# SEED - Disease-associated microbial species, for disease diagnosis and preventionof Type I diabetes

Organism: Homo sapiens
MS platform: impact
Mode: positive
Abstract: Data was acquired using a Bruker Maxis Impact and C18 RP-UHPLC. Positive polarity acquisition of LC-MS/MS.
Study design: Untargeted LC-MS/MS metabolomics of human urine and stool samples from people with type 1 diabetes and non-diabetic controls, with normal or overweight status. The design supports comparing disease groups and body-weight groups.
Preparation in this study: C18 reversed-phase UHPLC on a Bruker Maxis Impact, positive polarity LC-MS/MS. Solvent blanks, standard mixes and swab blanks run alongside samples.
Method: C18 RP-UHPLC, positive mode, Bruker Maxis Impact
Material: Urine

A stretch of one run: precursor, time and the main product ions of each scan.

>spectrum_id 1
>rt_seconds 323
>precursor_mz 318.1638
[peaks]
121.0900 | 69; 138.0932 | 77; 180.1043 | 999; 181.1080 | 116; 206.0522 | 190
222.0474 | 50; 224.0629 | 338; 240.0568 | 82; 242.0732 | 486; 243.0753 | 50

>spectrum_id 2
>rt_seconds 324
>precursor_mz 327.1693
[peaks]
138.0940 | 119; 180.1045 | 999; 181.1074 | 96; 188.1670 | 132; 206.0489 | 158
224.0623 | 357; 242.0738 | 400; 243.0776 | 76; 244.1729 | 174; 258.0693 | 67

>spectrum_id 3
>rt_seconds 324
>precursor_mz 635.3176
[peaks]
180.1031 | 144; 331.1390 | 120; 349.1472 | 487; 350.1515 | 120; 367.1584 | 999
368.1607 | 219; 456.2229 | 329; 510.2307 | 436; 511.2355 | 122; 635.3192 | 376

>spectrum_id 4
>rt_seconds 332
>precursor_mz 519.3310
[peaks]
413.2394 | 227; 431.2500 | 700; 432.2587 | 223; 449.2615 | 550; 450.2646 | 211
467.2739 | 160; 495.2615 | 105; 501.3206 | 136; 517.3175 | 539; 519.3342 | 999

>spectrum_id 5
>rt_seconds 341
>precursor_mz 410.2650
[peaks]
119.0883 | 259; 145.1032 | 538; 147.1180 | 282; 159.1176 | 251; 201.1656 | 445
213.1694 | 275; 259.1700 | 277; 309.2615 | 999; 355.2693 | 822; 370.8847 | 473

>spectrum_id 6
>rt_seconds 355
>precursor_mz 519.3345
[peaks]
279.1575 | 51; 431.2527 | 107; 449.2631 | 264; 450.2652 | 73; 467.2717 | 162
468.2690 | 48; 475.3211 | 62; 493.3268 | 59; 517.3214 | 359; 519.3335 | 999

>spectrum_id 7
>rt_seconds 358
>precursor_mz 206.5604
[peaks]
77.0391 | 151; 84.9609 | 40; 95.0501 | 194; 105.0351 | 999; 117.0030 | 121
160.9944 | 254; 179.0044 | 499; 180.0087 | 52; 197.0153 | 847; 198.0207 | 42

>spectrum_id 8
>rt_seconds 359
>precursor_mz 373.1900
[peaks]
105.0348 | 258; 107.0866 | 79; 135.1190 | 88; 147.1190 | 80; 149.0619 | 999
161.1354 | 69; 215.0258 | 71; 267.0581 | 68; 285.0675 | 100; 357.2838 | 137

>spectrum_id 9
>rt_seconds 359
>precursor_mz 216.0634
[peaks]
56.9669 | 32; 77.0401 | 124; 95.0497 | 156; 105.0355 | 916; 106.0389 | 50
117.0032 | 58; 160.9939 | 268; 179.0039 | 612; 197.0153 | 999; 198.0184 | 43

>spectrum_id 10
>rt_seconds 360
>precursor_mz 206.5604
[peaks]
77.0399 | 172; 84.9608 | 81; 95.0502 | 178; 105.0359 | 999; 106.0395 | 67
117.0016 | 119; 160.9933 | 215; 179.0047 | 643; 197.0155 | 834; 198.0170 | 100

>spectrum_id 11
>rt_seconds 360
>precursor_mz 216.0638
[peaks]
56.9675 | 40; 77.0397 | 128; 95.0504 | 167; 105.0357 | 938; 106.0390 | 38
117.0022 | 61; 160.9935 | 289; 179.0042 | 609; 197.0153 | 999; 198.0195 | 48

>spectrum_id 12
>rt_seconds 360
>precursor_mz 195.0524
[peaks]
77.0404 | 144; 95.0509 | 216; 98.9876 | 66; 105.0353 | 999; 107.0501 | 149
117.0026 | 127; 135.0467 | 184; 160.9947 | 306; 179.0042 | 377

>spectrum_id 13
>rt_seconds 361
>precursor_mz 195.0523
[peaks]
77.0396 | 190; 95.0505 | 219; 105.0351 | 999; 107.0525 | 57; 117.0018 | 91
135.0468 | 132; 160.9922 | 265; 165.9967 | 77; 179.0040 | 499

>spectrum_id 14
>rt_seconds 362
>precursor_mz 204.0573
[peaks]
77.0395 | 132; 98.9892 | 94; 105.0352 | 999; 106.0382 | 107; 116.9983 | 206
160.9929 | 289; 163.0072 | 135; 179.0039 | 601; 184.0070 | 109; 197.0145 | 826

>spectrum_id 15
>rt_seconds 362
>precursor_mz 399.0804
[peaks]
105.0346 | 460; 149.0619 | 999; 150.0662 | 176; 179.0054 | 336; 197.0151 | 617
215.0257 | 895; 285.0688 | 253; 337.1098 | 159; 371.0848 | 177; 399.0798 | 270

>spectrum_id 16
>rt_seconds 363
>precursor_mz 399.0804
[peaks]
105.0347 | 338; 149.0613 | 999; 179.0030 | 406; 197.0147 | 615; 215.0260 | 886
337.1089 | 860; 355.2208 | 154; 371.0875 | 159; 373.2315 | 231; 399.0796 | 211

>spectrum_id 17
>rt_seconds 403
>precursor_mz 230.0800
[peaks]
77.0398 | 91; 95.0505 | 136; 105.0358 | 796; 117.0026 | 65; 160.9938 | 218
163.0783 | 33; 179.0046 | 433; 197.0162 | 658; 215.0265 | 999; 216.0304 | 66

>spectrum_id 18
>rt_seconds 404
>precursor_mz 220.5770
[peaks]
77.0404 | 106; 95.0499 | 174; 105.0358 | 849; 106.0399 | 50; 160.9963 | 280
176.9830 | 83; 179.0052 | 408; 197.0162 | 914; 215.0261 | 999; 216.0309 | 74

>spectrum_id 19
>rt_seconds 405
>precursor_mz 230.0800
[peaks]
77.0393 | 76; 95.0512 | 82; 105.0358 | 784; 106.0396 | 53; 117.0027 | 29
160.9943 | 210; 179.0050 | 427; 197.0165 | 736; 215.0267 | 999; 216.0276 | 43

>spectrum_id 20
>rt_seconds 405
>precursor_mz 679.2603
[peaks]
337.1101 | 488; 337.2105 | 25; 338.1135 | 94; 339.1163 | 14; 355.2208 | 28
365.1419 | 999; 366.1454 | 238; 367.1483 | 34

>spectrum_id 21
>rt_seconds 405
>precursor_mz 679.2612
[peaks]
337.1097 | 433; 337.2125 | 18; 338.1132 | 96; 339.1190 | 12; 355.2208 | 26
365.1419 | 999; 366.1454 | 243; 367.1490 | 22

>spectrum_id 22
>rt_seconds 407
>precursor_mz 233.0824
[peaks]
77.0398 | 101; 95.0516 | 94; 105.0362 | 656; 106.0390 | 69; 160.9939 | 194
179.0050 | 363; 197.0158 | 769; 198.0192 | 98; 215.0264 | 999; 216.0281 | 72

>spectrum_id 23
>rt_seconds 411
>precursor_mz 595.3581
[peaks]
133.0885 | 93; 144.0812 | 86; 177.1160 | 79; 180.1056 | 467; 301.1591 | 999
302.1627 | 342; 451.2368 | 81; 593.3561 | 213; 593.6874 | 154; 595.3580 | 890

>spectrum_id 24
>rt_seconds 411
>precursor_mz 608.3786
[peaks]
89.0599 | 225; 121.0669 | 205; 133.0875 | 564; 144.0800 | 357; 166.0934 | 281
177.1149 | 218; 407.2084 | 199; 451.2389 | 297; 605.4338 | 999; 606.4351 | 421

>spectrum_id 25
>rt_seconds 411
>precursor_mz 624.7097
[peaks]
393.9761 | 18; 455.9936 | 17; 476.0008 | 22; 477.9949 | 39; 540.0146 | 101
541.0162 | 17; 558.0231 | 40; 622.0372 | 999; 623.0406 | 174; 624.7100 | 68

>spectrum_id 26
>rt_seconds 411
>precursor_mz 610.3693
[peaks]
133.0880 | 198; 177.1145 | 73; 247.2089 | 85; 313.1584 | 77; 407.2095 | 110
451.2354 | 88; 608.0272 | 174; 608.3613 | 262; 608.6974 | 104; 610.3698 | 999

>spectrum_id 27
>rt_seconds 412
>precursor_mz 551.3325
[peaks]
89.0617 | 85; 133.0875 | 138; 177.1135 | 103; 247.2091 | 85; 337.1087 | 72
407.2091 | 103; 451.2324 | 119; 549.3272 | 364; 549.6597 | 275; 551.3312 | 999

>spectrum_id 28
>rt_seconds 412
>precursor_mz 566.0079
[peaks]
89.0607 | 108; 133.0877 | 108; 144.0790 | 92; 247.2095 | 73; 407.2101 | 94
451.2344 | 91; 495.2638 | 76; 564.0020 | 294; 564.3356 | 284; 566.0076 | 999

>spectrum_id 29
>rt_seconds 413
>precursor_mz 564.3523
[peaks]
133.0890 | 339; 177.1151 | 306; 247.2099 | 213; 433.2671 | 292; 451.2390 | 273
451.2787 | 659; 475.2928 | 294; 493.3013 | 434; 561.4052 | 999; 562.4066 | 554

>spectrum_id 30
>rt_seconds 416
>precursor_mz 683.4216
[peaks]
133.0891 | 35; 144.0802 | 34; 247.2109 | 29; 337.1099 | 36; 365.1431 | 47
366.1454 | 55; 407.2100 | 32; 451.2356 | 29; 680.4132 | 39; 683.4207 | 999
